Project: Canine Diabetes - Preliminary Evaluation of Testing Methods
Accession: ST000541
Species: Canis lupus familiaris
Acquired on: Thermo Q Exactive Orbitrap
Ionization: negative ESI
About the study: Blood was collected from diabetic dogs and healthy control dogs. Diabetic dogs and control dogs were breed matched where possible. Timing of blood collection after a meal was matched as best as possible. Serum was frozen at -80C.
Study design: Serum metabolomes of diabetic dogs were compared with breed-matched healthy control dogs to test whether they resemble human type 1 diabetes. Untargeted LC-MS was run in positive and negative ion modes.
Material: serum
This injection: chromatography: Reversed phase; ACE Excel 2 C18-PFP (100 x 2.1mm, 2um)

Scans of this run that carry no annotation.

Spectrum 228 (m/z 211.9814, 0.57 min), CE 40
{"msms": [[50.2184, 49], [60.4563, 47], [72.9928, 100], [83.5271, 52], [92.0862, 61], [136.2628, 49], [163.7542, 47]]}

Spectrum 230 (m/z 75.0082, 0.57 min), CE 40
{"msms": [[51.2041, 2], [59.9939, 2], [75.0083, 100]]}

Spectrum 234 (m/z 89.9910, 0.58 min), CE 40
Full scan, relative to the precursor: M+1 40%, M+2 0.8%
{"msms": [[60.9924, 100], [61.9958, 4], [89.9912, 5]]}

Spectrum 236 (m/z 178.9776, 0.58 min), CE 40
{"msms": [[60.9925, 25], [88.9877, 100], [90.9977, 34], [122.9597, 14], [134.8754, 8], [134.9681, 9], [134.9884, 28], [150.9540, 9], [178.9781, 7]]}

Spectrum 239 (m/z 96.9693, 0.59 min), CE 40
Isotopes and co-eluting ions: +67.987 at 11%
{"msms": [[78.9585, 100], [96.9691, 18]]}

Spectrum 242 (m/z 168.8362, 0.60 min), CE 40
{"msms": [[80.9319, 15], [108.0275, 1], [110.1042, 1], [168.8363, 100]]}

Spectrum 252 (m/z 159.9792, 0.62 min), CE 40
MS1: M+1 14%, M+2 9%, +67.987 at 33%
{"msms": [[86.9938, 9], [100.8630, 8], [102.9885, 100], [103.9894, 36], [104.9865, 10], [130.9836, 65], [131.9847, 45]]}

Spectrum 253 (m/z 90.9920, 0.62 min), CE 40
{"msms": [[60.9926, 61], [62.9967, 100], [72.9926, 61], [90.9921, 98]]}

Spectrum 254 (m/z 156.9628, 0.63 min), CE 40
{"msms": [[60.9924, 24], [84.9904, 27], [88.9876, 100]]}

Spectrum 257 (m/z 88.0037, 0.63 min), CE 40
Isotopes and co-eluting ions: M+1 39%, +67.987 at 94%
{"msms": [[60.9926, 100], [69.9592, 7]]}

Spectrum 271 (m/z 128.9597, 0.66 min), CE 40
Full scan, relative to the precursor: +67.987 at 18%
{"msms": [[58.0420, 54], [85.0131, 63], [88.9879, 100], [92.0811, 73], [92.0861, 90], [110.9695, 88]]}

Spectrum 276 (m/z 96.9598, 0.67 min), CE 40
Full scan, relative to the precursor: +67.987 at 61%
{"msms": [[78.9585, 1], [79.9570, 4], [96.9599, 100]]}

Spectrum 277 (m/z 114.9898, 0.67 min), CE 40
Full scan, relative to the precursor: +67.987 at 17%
{"msms": [[70.6536, 18], [84.9903, 22], [92.0844, 100], [94.7907, 18]]}

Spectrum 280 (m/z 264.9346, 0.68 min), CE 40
{"msms": [[57.9963, 78], [82.8574, 88], [82.9304, 82], [146.1926, 100], [150.6088, 83], [222.3627, 81]]}

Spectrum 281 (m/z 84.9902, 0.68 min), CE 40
{"msms": [[50.5825, 100], [55.3265, 87], [80.1296, 96]]}

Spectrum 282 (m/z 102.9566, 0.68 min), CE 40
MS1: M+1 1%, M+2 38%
{"msms": [[74.9614, 100], [88.8717, 9], [96.0358, 8], [102.9566, 48]]}

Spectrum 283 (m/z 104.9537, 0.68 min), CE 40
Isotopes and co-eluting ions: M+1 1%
{"msms": [[74.0242, 14], [76.9584, 100], [92.0818, 10], [92.0859, 11], [104.9539, 45]]}

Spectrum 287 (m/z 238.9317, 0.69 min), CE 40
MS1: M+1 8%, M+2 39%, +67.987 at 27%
{"msms": [[94.9249, 22], [96.9218, 10], [102.9566, 100], [112.9859, 5]]}

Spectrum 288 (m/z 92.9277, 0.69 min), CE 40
{"msms": [[92.9278, 100]]}

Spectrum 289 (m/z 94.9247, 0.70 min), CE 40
{"msms": [[92.0850, 1], [94.9248, 100]]}

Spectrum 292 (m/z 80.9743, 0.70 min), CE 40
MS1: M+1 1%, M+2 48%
{"msms": [[79.9568, 4], [80.9164, 100]]}

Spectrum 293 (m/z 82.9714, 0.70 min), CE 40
{"msms": [[66.8949, 23], [66.9584, 100]]}

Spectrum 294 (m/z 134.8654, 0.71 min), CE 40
{"msms": [[73.1809, 1], [85.0435, 1], [116.8752, 2], [134.8657, 100]]}

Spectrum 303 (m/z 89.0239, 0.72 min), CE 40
{"msms": [[59.0132, 17], [60.9924, 100], [71.0132, 7]]}

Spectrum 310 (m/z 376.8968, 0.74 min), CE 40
{"msms": [[59.0132, 6], [71.0133, 4], [87.0084, 6], [92.0841, 6], [92.9278, 100]]}

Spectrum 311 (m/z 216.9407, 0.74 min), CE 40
{"msms": [[58.0856, 100], [123.4889, 98]]}

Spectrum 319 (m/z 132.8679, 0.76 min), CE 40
{"msms": [[60.0131, 10], [61.0096, 100], [71.0134, 6], [132.8680, 14]]}

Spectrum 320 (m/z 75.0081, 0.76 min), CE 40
{"msms": [[72.9926, 5], [75.0083, 100]]}

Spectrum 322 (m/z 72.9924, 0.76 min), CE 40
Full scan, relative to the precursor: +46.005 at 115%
{"msms": [[72.9926, 100], [73.0294, 1]]}

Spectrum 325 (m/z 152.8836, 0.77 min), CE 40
{"msms": [[78.9586, 20], [80.9646, 6], [92.9278, 53], [94.9250, 100], [94.9806, 5]]}

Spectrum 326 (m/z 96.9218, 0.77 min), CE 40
{"msms": [[60.9924, 6], [78.9585, 69], [79.9569, 22], [96.9220, 100]]}

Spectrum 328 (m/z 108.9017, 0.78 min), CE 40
{"msms": [[53.9905, 15], [74.9233, 14], [87.0461, 17], [92.0845, 18], [98.1021, 15], [108.9017, 100]]}

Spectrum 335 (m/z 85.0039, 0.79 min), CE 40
{"msms": [[53.8999, 1], [57.9927, 7], [59.0408, 1], [68.9559, 1], [85.0039, 100]]}

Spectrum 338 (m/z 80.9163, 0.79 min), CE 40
{"msms": [[80.9164, 100]]}

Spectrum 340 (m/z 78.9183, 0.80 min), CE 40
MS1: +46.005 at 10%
{"msms": [[63.9619, 8], [78.9185, 100]]}

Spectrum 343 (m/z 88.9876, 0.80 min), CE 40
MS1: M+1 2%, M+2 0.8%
{"msms": [[60.9924, 100], [88.9876, 66]]}

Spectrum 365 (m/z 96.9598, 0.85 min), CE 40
{"msms": [[78.9585, 15], [79.9568, 4], [96.9599, 100]]}

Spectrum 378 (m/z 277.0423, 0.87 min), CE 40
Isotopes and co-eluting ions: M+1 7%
{"msms": [[60.9924, 25], [88.9876, 100], [93.0457, 6]]}

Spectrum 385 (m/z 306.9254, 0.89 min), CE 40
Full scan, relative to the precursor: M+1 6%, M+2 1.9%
{"msms": [[90.9710, 30], [144.9456, 100], [216.9309, 19]]}

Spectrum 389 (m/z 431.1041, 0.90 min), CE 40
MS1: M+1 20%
{"msms": [[60.9924, 28], [88.9876, 100], [92.0853, 5], [360.8005, 4]]}

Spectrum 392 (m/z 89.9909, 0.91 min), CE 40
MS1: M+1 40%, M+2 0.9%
{"msms": [[60.9924, 100], [89.9911, 5]]}

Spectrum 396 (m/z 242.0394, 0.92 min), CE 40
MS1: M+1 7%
{"msms": [[60.9924, 21], [88.9878, 98], [92.0836, 22], [115.9507, 14], [116.9478, 20], [118.9665, 20], [128.9000, 14], [146.9612, 100], [152.0448, 65], [154.0625, 26]]}

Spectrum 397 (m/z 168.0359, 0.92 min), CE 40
{"msms": [[51.9727, 11], [58.9930, 13], [77.0966, 13], [88.0399, 100], [92.0847, 24], [95.9759, 21], [114.9518, 14], [123.8344, 13]]}

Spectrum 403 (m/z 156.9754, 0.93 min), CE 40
{"msms": [[59.0244, 9], [60.9924, 9], [71.0245, 15], [84.9903, 10], [88.9877, 36], [96.9601, 6], [97.0043, 100], [114.0311, 65]]}

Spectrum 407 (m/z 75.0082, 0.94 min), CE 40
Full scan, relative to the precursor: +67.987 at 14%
{"msms": [[51.6716, 1], [58.2700, 1], [58.3531, 1], [60.3632, 1], [70.3295, 1], [72.9926, 3], [75.0082, 100]]}

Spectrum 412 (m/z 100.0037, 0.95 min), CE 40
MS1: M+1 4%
{"msms": [[72.9925, 100], [100.0037, 9]]}

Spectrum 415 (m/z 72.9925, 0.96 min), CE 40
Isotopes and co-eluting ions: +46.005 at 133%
{"msms": [[58.0586, 1], [62.3349, 1], [72.9925, 100]]}

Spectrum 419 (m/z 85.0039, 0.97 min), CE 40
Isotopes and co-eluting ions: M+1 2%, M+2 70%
{"msms": [[57.9927, 7], [85.0039, 100]]}

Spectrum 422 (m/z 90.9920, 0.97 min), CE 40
{"msms": [[60.9924, 95], [61.9959, 35], [62.9968, 100], [72.9925, 23], [77.8959, 14], [90.9920, 71]]}

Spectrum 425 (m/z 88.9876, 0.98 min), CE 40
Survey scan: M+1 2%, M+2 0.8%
{"msms": [[60.9924, 100], [88.9876, 66]]}

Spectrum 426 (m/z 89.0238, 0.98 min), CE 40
{"msms": [[60.9924, 100]]}

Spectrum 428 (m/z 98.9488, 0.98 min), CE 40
{"msms": [[71.0134, 1], [72.9927, 7], [82.9537, 2], [98.9488, 100]]}

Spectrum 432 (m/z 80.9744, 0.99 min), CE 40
{"msms": [[79.9571, 4], [80.9164, 100], [80.9593, 2], [81.0456, 3]]}

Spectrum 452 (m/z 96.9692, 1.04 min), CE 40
{"msms": [[78.9585, 100], [79.9570, 30]]}

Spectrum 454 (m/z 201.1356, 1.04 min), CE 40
{"msms": [[60.9924, 17], [88.9875, 77], [110.9700, 100], [128.9801, 5]]}

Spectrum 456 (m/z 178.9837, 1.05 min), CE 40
{"msms": [[57.9750, 47], [59.0132, 48], [60.9924, 25], [71.0134, 28], [77.0062, 8], [88.9877, 100], [89.0240, 9], [90.9979, 6], [114.9362, 26], [134.9683, 11]]}

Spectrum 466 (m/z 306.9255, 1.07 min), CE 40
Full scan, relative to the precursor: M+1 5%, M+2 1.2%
{"msms": [[90.9711, 26], [144.9456, 100], [216.9308, 13]]}

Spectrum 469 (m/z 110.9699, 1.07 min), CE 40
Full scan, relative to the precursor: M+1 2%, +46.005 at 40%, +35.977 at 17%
{"msms": [[66.0344, 67], [76.0782, 50], [78.9588, 43], [79.9571, 91], [92.0857, 100], [110.9700, 77]]}

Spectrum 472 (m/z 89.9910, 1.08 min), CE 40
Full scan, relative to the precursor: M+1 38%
{"msms": [[60.9924, 100], [61.9958, 4], [89.9911, 5]]}

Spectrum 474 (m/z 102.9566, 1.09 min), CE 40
{"msms": [[59.0131, 100], [74.9614, 5], [92.0853, 5]]}

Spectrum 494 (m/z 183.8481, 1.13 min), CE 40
{"msms": [[57.9750, 100], [116.0717, 21], [183.8484, 13]]}

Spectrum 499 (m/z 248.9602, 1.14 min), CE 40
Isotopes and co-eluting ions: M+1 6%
{"msms": [[60.9865, 8], [68.9952, 70], [112.9856, 100], [118.9664, 72], [119.0350, 34], [146.9614, 9], [152.9180, 19], [154.9741, 39], [176.9726, 18], [202.9875, 13]]}

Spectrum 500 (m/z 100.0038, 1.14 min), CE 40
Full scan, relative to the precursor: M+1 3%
{"msms": [[72.9925, 100], [100.0037, 9]]}

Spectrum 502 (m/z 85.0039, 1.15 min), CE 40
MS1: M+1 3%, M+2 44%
{"msms": [[57.9928, 7], [67.9102, 1], [85.0039, 100]]}

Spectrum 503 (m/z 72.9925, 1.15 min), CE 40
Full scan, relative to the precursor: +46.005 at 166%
{"msms": [[51.5604, 1], [63.2291, 1], [72.9925, 100]]}

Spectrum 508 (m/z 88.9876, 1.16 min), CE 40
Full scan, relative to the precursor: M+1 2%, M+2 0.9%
{"msms": [[60.9924, 100], [88.9876, 65]]}

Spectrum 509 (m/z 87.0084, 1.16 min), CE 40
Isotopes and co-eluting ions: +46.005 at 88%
{"msms": [[57.5113, 3], [87.0083, 100]]}

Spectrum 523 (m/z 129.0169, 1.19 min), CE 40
{"msms": [[87.0083, 26], [88.9877, 10], [89.0241, 100], [110.9704, 8], [127.0015, 13]]}

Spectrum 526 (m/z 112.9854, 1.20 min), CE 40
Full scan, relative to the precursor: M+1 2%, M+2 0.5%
{"msms": [[68.9952, 100]]}

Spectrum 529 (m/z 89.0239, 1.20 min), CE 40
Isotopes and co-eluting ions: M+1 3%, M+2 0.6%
{"msms": [[60.9924, 7], [71.0133, 4], [87.0084, 2], [89.0241, 100]]}

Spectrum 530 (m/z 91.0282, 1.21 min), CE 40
{"msms": [[60.9925, 6], [61.9960, 2], [62.9969, 7], [72.0165, 2], [72.9923, 4], [88.0115, 3], [89.0122, 2], [91.0283, 100]]}

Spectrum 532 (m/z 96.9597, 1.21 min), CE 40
{"msms": [[78.9585, 18], [79.9568, 4], [96.9599, 100]]}

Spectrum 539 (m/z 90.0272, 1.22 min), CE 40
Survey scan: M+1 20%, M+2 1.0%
{"msms": [[60.9924, 25], [71.0132, 25], [87.0084, 17], [90.0275, 100]]}

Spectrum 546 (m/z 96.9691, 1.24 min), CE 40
{"msms": [[78.9585, 100], [79.9570, 28]]}

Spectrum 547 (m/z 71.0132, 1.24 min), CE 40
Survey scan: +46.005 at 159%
{"msms": [[65.2437, 3], [71.0134, 100]]}

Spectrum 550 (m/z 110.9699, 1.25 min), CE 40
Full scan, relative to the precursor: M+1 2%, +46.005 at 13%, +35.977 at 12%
{"msms": [[65.9979, 59], [78.9587, 59], [80.8673, 48], [83.0135, 50], [110.9701, 100]]}

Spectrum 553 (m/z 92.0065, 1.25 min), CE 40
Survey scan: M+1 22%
{"msms": [[62.9967, 31], [65.0139, 100], [72.9928, 18]]}

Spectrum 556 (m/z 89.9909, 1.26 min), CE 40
{"msms": [[60.9924, 100], [71.0132, 15], [87.0085, 7], [89.9908, 5]]}

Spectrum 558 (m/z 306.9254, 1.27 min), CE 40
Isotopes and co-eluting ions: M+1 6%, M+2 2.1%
{"msms": [[90.9710, 30], [142.9665, 6], [144.9456, 100], [144.9817, 8], [160.9768, 5], [162.9927, 13], [216.9307, 14], [216.9657, 7], [232.9997, 5]]}

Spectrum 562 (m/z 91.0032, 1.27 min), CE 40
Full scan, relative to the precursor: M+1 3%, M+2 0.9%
{"msms": [[60.9924, 100], [61.9958, 29], [62.9970, 79], [72.9925, 25]]}

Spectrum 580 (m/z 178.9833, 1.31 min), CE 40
{"msms": [[59.0131, 42], [60.9924, 25], [71.0134, 23], [88.9875, 100], [89.0242, 8], [90.9980, 10], [134.9681, 15], [134.9882, 7], [135.0046, 10]]}

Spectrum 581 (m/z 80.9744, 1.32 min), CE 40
{"msms": [[80.9165, 100]]}

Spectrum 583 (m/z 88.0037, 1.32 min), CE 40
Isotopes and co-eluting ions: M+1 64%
{"msms": [[58.8752, 4], [60.9924, 100]]}

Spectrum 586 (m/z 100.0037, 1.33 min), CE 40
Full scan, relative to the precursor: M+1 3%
{"msms": [[72.9925, 100], [100.0037, 9]]}

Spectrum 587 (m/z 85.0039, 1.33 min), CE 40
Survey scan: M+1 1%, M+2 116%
{"msms": [[57.9928, 7], [85.0039, 100]]}

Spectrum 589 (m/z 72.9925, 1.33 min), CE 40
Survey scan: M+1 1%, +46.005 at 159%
{"msms": [[61.1087, 1], [72.9925, 100]]}

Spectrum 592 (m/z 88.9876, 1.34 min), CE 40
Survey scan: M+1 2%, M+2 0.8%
{"msms": [[60.9924, 100], [88.9876, 72]]}

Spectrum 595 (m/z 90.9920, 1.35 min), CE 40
{"msms": [[60.9924, 100], [61.9960, 67], [62.9968, 92], [72.9928, 23], [90.9923, 93]]}

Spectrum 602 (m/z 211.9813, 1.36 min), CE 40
{"msms": [[50.9166, 25], [72.9925, 100], [105.0229, 25], [117.8805, 33], [181.9186, 25]]}

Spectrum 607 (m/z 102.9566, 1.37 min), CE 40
{"msms": [[59.0133, 100]]}

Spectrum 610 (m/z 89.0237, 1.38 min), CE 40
{"msms": [[60.9924, 100], [89.0241, 33]]}

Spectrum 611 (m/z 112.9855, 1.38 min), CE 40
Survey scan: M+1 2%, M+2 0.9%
{"msms": [[68.9952, 100], [112.9857, 4]]}

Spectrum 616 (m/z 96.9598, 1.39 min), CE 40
{"msms": [[78.9585, 12], [79.9568, 5], [96.9599, 100]]}

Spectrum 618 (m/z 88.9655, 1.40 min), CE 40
{"msms": [[60.9924, 100]]}

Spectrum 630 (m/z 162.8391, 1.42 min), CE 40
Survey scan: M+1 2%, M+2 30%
{"msms": [[53.0081, 2], [59.0135, 2], [72.9926, 3], [73.0289, 2], [118.9928, 11], [145.8904, 2], [162.8390, 100]]}

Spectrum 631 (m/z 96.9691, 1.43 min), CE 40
{"msms": [[78.9585, 100], [79.9569, 40]]}

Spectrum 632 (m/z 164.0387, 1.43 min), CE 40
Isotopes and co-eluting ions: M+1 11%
{"msms": [[63.9618, 4], [78.9585, 12], [79.9568, 5], [96.9599, 100], [96.9691, 15], [100.0406, 4], [108.9377, 12], [136.9323, 25]]}

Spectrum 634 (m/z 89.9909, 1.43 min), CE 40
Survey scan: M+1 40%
{"msms": [[60.9924, 100], [61.9958, 4], [89.9912, 5]]}

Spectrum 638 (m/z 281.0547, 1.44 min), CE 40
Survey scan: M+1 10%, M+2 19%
{"msms": [[56.4109, 67], [59.7799, 71], [92.7420, 72], [98.4860, 67], [100.9577, 71], [101.5712, 73], [153.0297, 100]]}

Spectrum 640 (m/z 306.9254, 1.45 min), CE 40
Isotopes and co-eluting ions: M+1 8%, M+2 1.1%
{"msms": [[90.9711, 28], [144.9456, 100], [216.9304, 16]]}
